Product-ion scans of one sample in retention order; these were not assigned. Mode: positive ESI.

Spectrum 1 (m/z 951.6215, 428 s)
mz Abundance
89.060 0.012
133.085 0.012
177.109 0.007
309.279 0.009
310.281 0.007
669.356 0.007
947.660 0.009
948.639 0.006
948.687 0.007
949.582 0.007
951.622 1.000

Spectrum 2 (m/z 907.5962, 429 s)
mz Abundance
89.059 0.007
131.103 0.006
133.087 0.013
183.212 0.006
285.283 0.006
309.282 0.007
625.349 0.006
847.637 0.006
903.636 0.006
903.682 0.008
904.626 0.008
905.542 0.007
905.579 0.006
907.595 1.000

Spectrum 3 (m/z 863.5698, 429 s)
mz Abundance
85.101 0.009
89.059 0.016
133.087 0.013
134.090 0.007
177.113 0.009
271.264 0.010
315.287 0.009
581.312 0.008
859.552 0.008
859.635 0.007
860.632 0.009
861.492 0.009
861.559 0.010
863.569 1.000

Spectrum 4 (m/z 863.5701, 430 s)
mz Abundance
89.059 0.007
133.087 0.016
177.111 0.009
191.134 0.006
271.268 0.014
309.278 0.007
310.277 0.010
581.309 0.006
801.590 0.011
859.640 0.010
860.586 0.006
860.628 0.009
861.579 0.008
863.570 1.000

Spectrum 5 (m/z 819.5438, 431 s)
mz Abundance
85.102 0.007
89.060 0.010
133.086 0.014
177.112 0.008
183.209 0.007
285.283 0.009
309.279 0.019
537.290 0.009
757.565 0.008
816.516 0.008
816.609 0.007
817.483 0.007
817.528 0.010
819.543 1.000

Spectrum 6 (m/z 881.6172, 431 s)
mz Abundance
89.059 0.013
113.133 0.005
133.085 0.019
309.276 0.036
310.282 0.006
820.545 0.005
877.548 0.030
877.655 0.012
878.053 0.005
878.543 0.026
878.656 0.008
879.541 0.024
880.055 0.005
881.616 1.000

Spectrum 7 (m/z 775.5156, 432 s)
mz Abundance
89.061 0.032
131.105 0.012
133.087 0.041
285.281 0.014
309.279 0.023
310.278 0.009
493.256 0.011
713.548 0.013
757.564 0.016
772.580 0.009
772.976 0.017
773.465 0.011
773.510 0.016
775.516 1.000

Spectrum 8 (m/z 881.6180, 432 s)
mz Abundance
89.060 0.015
133.087 0.011
309.279 0.027
310.282 0.008
819.551 0.005
823.579 0.006
877.551 0.022
877.671 0.010
878.071 0.007
878.551 0.019
878.669 0.006
879.537 0.021
881.617 1.000

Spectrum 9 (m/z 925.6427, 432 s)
mz Abundance
89.061 0.010
309.277 0.021
311.285 0.005
863.565 0.009
921.581 0.028
921.686 0.030
922.006 0.011
922.545 0.013
922.572 0.019
922.690 0.010
923.128 0.006
923.589 0.016
925.643 1.000

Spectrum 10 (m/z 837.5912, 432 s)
mz Abundance
89.062 0.006
133.084 0.007
283.263 0.010
309.279 0.036
311.292 0.006
651.536 0.009
833.515 0.033
833.657 0.008
834.523 0.029
835.475 0.007
835.528 0.010
835.573 0.018
835.637 0.008
837.591 1.000

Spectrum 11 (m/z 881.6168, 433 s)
mz Abundance
309.278 0.025
823.588 0.005
877.546 0.016
877.671 0.010
878.560 0.020
878.670 0.009
879.549 0.012
879.609 0.007
881.616 1.000

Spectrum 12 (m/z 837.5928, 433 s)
mz Abundance
133.088 0.009
177.110 0.006
309.277 0.017
651.529 0.008
833.527 0.024
833.634 0.017
834.005 0.007
834.521 0.024
834.634 0.005
835.533 0.012
837.589 1.000

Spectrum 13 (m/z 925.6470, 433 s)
mz Abundance
309.277 0.020
323.260 0.008
864.567 0.007
921.546 0.022
921.664 0.012
922.010 0.016
922.558 0.012
922.660 0.010
922.719 0.007
923.022 0.006
923.060 0.005
923.581 0.016
923.682 0.007
925.643 1.000

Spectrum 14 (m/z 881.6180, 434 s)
mz Abundance
133.090 0.006
877.551 0.009
877.654 0.013
878.552 0.013
878.677 0.013
879.540 0.018
879.585 0.013
881.617 1.000

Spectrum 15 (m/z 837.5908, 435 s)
mz Abundance
215.128 0.007
309.280 0.019
651.535 0.007
779.543 0.006
833.482 0.006
833.523 0.009
833.634 0.010
834.522 0.013
834.653 0.006
835.497 0.014
835.569 0.008
835.635 0.005
837.590 1.000

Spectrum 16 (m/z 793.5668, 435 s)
mz Abundance
133.086 0.005
199.137 0.007
309.280 0.038
789.468 0.009
789.535 0.009
789.614 0.009
790.015 0.007
790.491 0.016
790.994 0.008
791.480 0.012
791.553 0.012
793.564 1.000

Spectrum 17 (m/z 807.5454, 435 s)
mz Abundance
133.085 0.013
184.076 0.017
283.263 0.013
284.265 0.011
309.282 0.013
551.305 0.016
803.508 0.009
803.552 0.010
804.518 0.022
805.015 0.014
805.502 0.021
805.534 0.020
806.009 0.007
807.544 1.000

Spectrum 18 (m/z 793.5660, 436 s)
mz Abundance
133.086 0.005
199.127 0.005
215.125 0.005
309.283 0.007
789.483 0.006
789.618 0.010
790.011 0.011
790.444 0.010
790.502 0.018
790.999 0.006
791.464 0.007
791.555 0.010
792.000 0.005
793.564 1.000

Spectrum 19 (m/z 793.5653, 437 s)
mz Abundance
89.060 0.007
215.126 0.010
284.265 0.005
309.279 0.010
789.430 0.006
789.481 0.007
789.607 0.005
790.481 0.012
790.617 0.012
791.466 0.012
791.549 0.012
793.565 1.000

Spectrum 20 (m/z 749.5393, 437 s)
mz Abundance
133.085 0.008
177.115 0.006
215.134 0.007
283.262 0.008
309.281 0.025
311.309 0.007
745.486 0.008
745.973 0.014
746.463 0.021
746.583 0.005
747.419 0.006
747.487 0.013
747.555 0.007
749.538 1.000

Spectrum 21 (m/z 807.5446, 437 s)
mz Abundance
184.073 0.022
283.268 0.016
284.272 0.010
309.277 0.012
551.311 0.011
803.478 0.008
803.593 0.013
804.509 0.040
804.605 0.009
805.015 0.040
805.465 0.008
805.520 0.024
806.007 0.008
807.544 1.000

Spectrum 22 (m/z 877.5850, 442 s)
mz Abundance
89.060 0.016
133.087 0.022
177.112 0.012
271.269 0.010
285.282 0.013
309.279 0.026
310.290 0.014
873.617 0.025
874.023 0.008
874.531 0.019
874.632 0.011
875.588 0.014
876.050 0.011
877.585 1.000

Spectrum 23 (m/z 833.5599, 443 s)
mz Abundance
89.060 0.017
133.087 0.013
215.124 0.006
309.278 0.022
310.282 0.006
551.303 0.024
651.536 0.009
785.615 0.008
829.612 0.007
830.510 0.005
830.580 0.007
830.623 0.006
831.470 0.008
833.560 1.000

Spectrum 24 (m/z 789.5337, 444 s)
mz Abundance
89.059 0.009
133.086 0.009
215.128 0.007
309.281 0.025
310.281 0.011
507.281 0.007
785.587 0.013
789.533 1.000

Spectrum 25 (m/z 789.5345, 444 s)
mz Abundance
85.102 0.006
89.059 0.007
133.088 0.008
177.111 0.006
284.271 0.006
285.276 0.006
309.280 0.024
310.284 0.014
507.280 0.009
508.286 0.005
771.588 0.005
785.584 0.009
786.579 0.010
789.534 1.000

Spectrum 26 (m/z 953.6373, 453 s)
mz Abundance
89.060 0.007
283.261 0.006
311.292 0.012
312.293 0.009
451.299 0.006
949.596 0.009
949.655 0.021
950.596 0.008
950.627 0.009
950.684 0.010
951.572 0.016
951.609 0.017
952.101 0.012
953.639 1.000

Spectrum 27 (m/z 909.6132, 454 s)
mz Abundance
89.059 0.010
133.084 0.010
178.091 0.010
215.127 0.014
309.279 0.020
311.296 0.014
312.300 0.007
581.308 0.007
625.351 0.016
905.582 0.032
906.573 0.015
907.570 0.045
908.069 0.021
909.612 1.000

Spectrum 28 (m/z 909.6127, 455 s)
mz Abundance
133.087 0.017
283.265 0.006
309.277 0.011
311.295 0.013
312.300 0.007
905.242 0.006
905.584 0.014
905.662 0.009
906.542 0.009
906.642 0.011
907.061 0.009
907.580 0.031
908.075 0.013
909.614 1.000

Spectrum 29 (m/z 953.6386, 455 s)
mz Abundance
215.130 0.006
238.099 0.006
309.277 0.011
311.299 0.009
321.248 0.005
523.365 0.011
669.369 0.018
949.609 0.012
949.693 0.009
950.612 0.014
950.668 0.008
951.623 0.021
953.639 1.000

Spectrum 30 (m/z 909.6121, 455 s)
mz Abundance
309.277 0.008
310.289 0.007
311.298 0.008
437.326 0.007
625.341 0.007
905.572 0.013
905.658 0.014
906.563 0.012
906.601 0.012
906.650 0.009
907.039 0.006
907.582 0.030
908.079 0.017
909.612 1.000
